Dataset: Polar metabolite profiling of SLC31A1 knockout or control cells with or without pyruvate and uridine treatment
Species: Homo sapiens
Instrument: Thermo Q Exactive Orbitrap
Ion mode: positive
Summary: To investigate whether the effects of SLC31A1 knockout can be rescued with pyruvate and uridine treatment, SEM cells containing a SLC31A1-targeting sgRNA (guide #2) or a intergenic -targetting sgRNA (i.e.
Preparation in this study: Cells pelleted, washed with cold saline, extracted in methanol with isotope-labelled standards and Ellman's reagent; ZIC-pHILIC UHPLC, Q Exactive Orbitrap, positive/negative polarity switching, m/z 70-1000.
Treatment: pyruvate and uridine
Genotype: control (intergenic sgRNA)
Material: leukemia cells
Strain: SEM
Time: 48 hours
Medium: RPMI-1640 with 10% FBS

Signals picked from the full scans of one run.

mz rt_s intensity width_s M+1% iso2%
229.118 215 1.3e5 32 - -
229.081 215 1.1e5 84 - -
272.087 215 5.5e4 25 - -
141.139 215 4.2e4 41 - -
258.074 217 2.1e5 68 - -
256.966 217 8.0e4 34 - -
248.112 217 4.5e4 16 - -
151.050 217 3.7e4 27 - -
160.133 217 3.3e4 31 - -
294.115 217 2.8e4 25 - -
154.050 218 1.2e5 31 - -
487.004 218 5.2e4 16 - -
445.723 218 5.0e4 40 - -
140.034 218 4.5e4 25 - -
123.080 218 3.6e4 96 - -
347.079 218 3.2e4 6 - -
184.181 218 3.0e4 19 - -
230.066 220 2.9e5 43 12 -
212.164 220 5.2e4 37 - -
212.103 221 5.2e4 27 - -
251.047 221 3.2e4 102 - -
744.550 221 3.2e4 13 - -
131.060 221 2.7e4 12 - -
150.112 223 5.9e4 21 - -
99.055 223 4.0e4 13 - -
262.091 224 4.0e4 29 - -
257.051 224 3.7e4 12 - -
245.194 224 3.6e4 40 - -
403.304 224 3.4e4 21 - -
164.067 224 3.4e4 104 - -
362.107 224 2.9e4 15 - -
268.104 226 2.7e5 27 - -
265.062 226 1.0e5 40 - -
178.050 226 5.8e4 47 - -
335.005 226 4.7e4 25 - -
227.066 226 3.2e4 18 - -
197.128 226 3.2e4 19 - -
246.060 226 2.9e4 25 - -
74.060 227 3.1e5 15 - -
445.944 227 1.7e5 66 - -
